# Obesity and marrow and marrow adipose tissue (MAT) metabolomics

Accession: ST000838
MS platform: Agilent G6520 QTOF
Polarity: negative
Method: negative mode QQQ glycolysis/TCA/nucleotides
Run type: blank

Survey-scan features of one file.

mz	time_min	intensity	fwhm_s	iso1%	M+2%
372.141	33.23	3.8e2	8	-	-
402.997	33.24	5.1e2	5	-	-
195.813	33.26	7.4e2	19	-	-
529.295	33.26	5.0e2	15	-	-
289.910	33.28	7.3e2	57	-	-
198.958	33.28	3.8e2	8	-	-
177.039	33.28	3.5e2	9	-	-
311.169	33.29	6.6e2	31	-	-
293.180	33.29	3.4e2	8	-	-
116.072	33.31	6.1e2	53	-	-
270.898	33.34	5.1e2	9	-	-
326.025	33.34	5.0e2	11	-	-
515.281	33.34	3.6e2	8	-	-
488.272	33.34	3.6e2	12	-	-
311.904	33.36	5.8e2	18	-	-
365.893	33.36	5.7e2	43	-	-
171.137	33.36	4.8e2	15	-	-
325.182	33.37	4.6e2	12	-	-
282.253	33.37	3.7e2	15	-	-
164.836	33.39	5.9e2	90	-	-
290.909	33.39	5.1e2	42	-	-
272.883	33.39	4.9e2	6	-	-
294.887	33.39	4.1e2	9	-	-
348.873	33.41	4.5e2	12	-	-
380.976	33.41	3.4e2	13	-	-
173.957	33.44	5.7e2	9	-	-
442.869	33.44	4.3e2	26	-	-
261.058	33.46	6.1e2	58	-	-
174.954	33.46	5.5e2	21	-	-
112.052	33.46	3.5e2	9	-	-
272.886	33.47	6.5e2	34	-	-
470.254	33.47	5.4e2	69	-	-
294.891	33.51	4.1e2	7	-	-
194.904	33.54	5.6e2	7	-	-
314.908	33.54	5.2e2	35	-	-
257.931	33.54	5.2e2	19	-	-
585.337	33.54	4.4e2	18	-	-
130.993	33.54	3.9e2	18	-	-
282.251	33.54	3.7e2	6	-	-
230.986	33.54	3.3e2	10	-	-
309.103	33.56	4.1e2	18	-	-
486.250	33.57	5.3e2	39	-	-
396.866	33.59	7.1e2	58	-	-
198.955	33.59	6.0e2	18	-	-
529.286	33.59	4.6e2	16	-	-
488.269	33.61	4.0e2	7	-	-
326.023	33.61	3.8e2	9	-	-
311.173	33.62	6.6e2	28	-	-
327.015	33.66	6.6e2	10	-	-
293.892	33.66	5.2e2	17	-	-
174.956	33.67	6.9e2	51	-	-
209.933	33.69	5.9e2	8	-	-
136.890	33.71	4.4e2	9	-	-
529.292	33.71	3.7e2	7	-	-
311.168	33.72	5.1e2	6	-	-
253.022	33.72	4.2e2	11	-	-
348.873	33.74	5.1e2	12	-	-
314.903	33.76	6.3e2	9	-	-
325.187	33.76	5.5e2	39	-	-
208.071	33.76	3.9e2	16	-	-
461.268	33.77	5.4e2	12	-	-
111.002	33.77	4.8e2	14	-	-
352.861	33.77	4.5e2	11	-	-
274.052	33.79	7.8e2	54	-	-
248.044	33.79	5.0e2	19	-	-
345.092	33.81	6.1e2	29	-	-
171.137	33.81	3.7e2	11	-	-
119.035	33.82	5.9e2	7	-	-
253.217	33.82	5.4e2	19	-	-
257.933	33.84	4.9e2	6	-	-
194.907	33.86	7.9e2	44	-	-
444.238	33.86	4.0e2	14	-	-
402.992	33.87	4.3e2	5	-	-
486.250	33.87	3.7e2	8	-	-
285.100	33.89	3.4e2	9	-	-
329.093	33.91	4.5e2	22	-	-
274.055	33.92	5.3e2	10	-	-
503.274	33.94	4.3e2	15	-	-
380.972	33.95	5.1e2	15	-	-
337.904	33.95	3.6e2	10	-	-
293.179	33.95	3.2e2	8	-	-
501.262	33.97	5.1e2	14	-	-
241.217	33.99	5.6e2	16	-	-
291.095	33.99	4.2e2	7	-	-
208.073	33.99	4.1e2	23	-	-
348.879	33.99	3.6e2	16	-	-
270.900	34.00	6.2e2	36	-	-
253.020	34.00	3.9e2	8	-	-
489.281	34.00	3.7e2	8	-	-
463.268	34.00	3.2e2	7	-	-
314.906	34.02	6.1e2	26	-	-
585.345	34.04	5.7e2	15	-	-
621.316	34.04	3.4e2	15	-	-
461.272	34.05	6.3e2	23	-	-
352.858	34.05	4.5e2	13	-	-
198.957	34.07	4.7e2	12	-	-
248.049	34.07	4.1e2	7	-	-
487.289	34.09	6.2e2	7	-	-
282.253	34.09	5.7e2	30	-	-
209.932	34.09	4.9e2	6	-	-
472.245	34.09	4.3e2	9	-	-
111.001	34.09	3.8e2	7	-	-
272.882	34.10	5.5e2	8	-	-
396.867	34.12	5.5e2	9	-	-
356.994	34.12	3.4e2	7	-	-
293.895	34.14	4.7e2	11	-	-
261.056	34.15	7.4e2	27	-	-
171.138	34.15	5.4e2	32	-	-
529.292	34.15	4.4e2	15	-	-
311.170	34.17	6.5e2	20	-	-
339.037	34.19	6.5e2	8	-	-
294.889	34.20	4.6e2	20	-	-
116.072	34.22	5.9e2	16	-	-
119.035	34.22	5.7e2	25	-	-
341.032	34.24	5.0e2	15	-	-
136.892	34.24	4.4e2	34	-	-
153.869	34.24	3.4e2	11	-	-
372.140	34.25	3.8e2	7	-	-
585.341	34.27	6.0e2	30	-	-
332.913	34.29	3.5e2	18	-	-
346.883	34.32	5.1e2	10	-	-
314.909	34.32	3.6e2	7	-	-
442.864	34.34	3.4e2	11	-	-
337.900	34.35	3.4e2	13	-	-
311.171	34.37	7.4e2	15	-	-
176.045	34.39	7.6e2	85	-	-
130.992	34.39	5.7e2	11	-	-
380.976	34.39	5.0e2	18	-	-
270.901	34.39	4.9e2	18	-	-
486.248	34.39	4.3e2	12	-	-
352.858	34.39	4.2e2	37	-	-
329.093	34.42	4.8e2	20	-	-
293.895	34.42	4.1e2	14	-	-
402.993	34.44	5.0e2	13	-	-
269.247	34.44	4.3e2	9	-	-
198.954	34.45	4.9e2	9	-	-
327.015	34.47	7.6e2	44	-	-
270.897	34.47	4.9e2	9	-	-
153.866	34.47	4.4e2	7	-	-
316.064	34.47	3.5e2	6	-	-
291.093	34.49	3.5e2	8	-	-
380.978	34.50	5.1e2	10	-	-
294.892	34.50	4.4e2	21	-	-
348.876	34.50	4.1e2	28	-	-
529.293	34.50	3.3e2	15	-	-
194.908	34.54	5.7e2	23	-	-
341.035	34.54	4.6e2	8	-	-
330.978	34.54	3.9e2	12	-	-
277.144	34.54	3.5e2	12	-	-
257.931	34.57	5.6e2	11	-	-
180.991	34.57	3.3e2	12	-	-
136.891	34.58	3.6e2	8	-	-
488.281	34.62	5.1e2	17	-	-
293.890	34.62	4.6e2	18	-	-
290.908	34.63	5.6e2	22	-	-
119.032	34.65	5.6e2	11	-	-
272.886	34.67	5.9e2	10	-	-
248.043	34.67	4.2e2	13	-	-
257.934	34.68	5.3e2	12	-	-
470.256	34.68	4.9e2	18	-	-
337.902	34.68	3.9e2	13	-	-
253.220	34.70	5.9e2	9	-	-
529.288	34.70	3.5e2	7	-	-
311.906	34.72	6.4e2	23	-	-
261.058	34.72	5.8e2	14	-	-
208.072	34.72	5.4e2	9	-	-
430.976	34.72	3.9e2	6	-	-
402.998	34.73	6.0e2	17	-	-
164.836	34.75	5.7e2	19	-	-
280.985	34.75	3.9e2	10	-	-
199.806	34.77	6.7e2	24	-	-
461.268	34.77	6.3e2	4	-	-
282.252	34.78	5.1e2	9	-	-
272.883	34.82	5.6e2	12	-	-
501.264	34.82	4.0e2	15	-	-
130.088	34.83	5.5e2	13	-	-
257.930	34.85	7.5e2	9	-	-
230.985	34.85	3.9e2	7	-	-
489.277	34.87	5.3e2	5	-	-
293.895	34.90	4.2e2	14	-	-
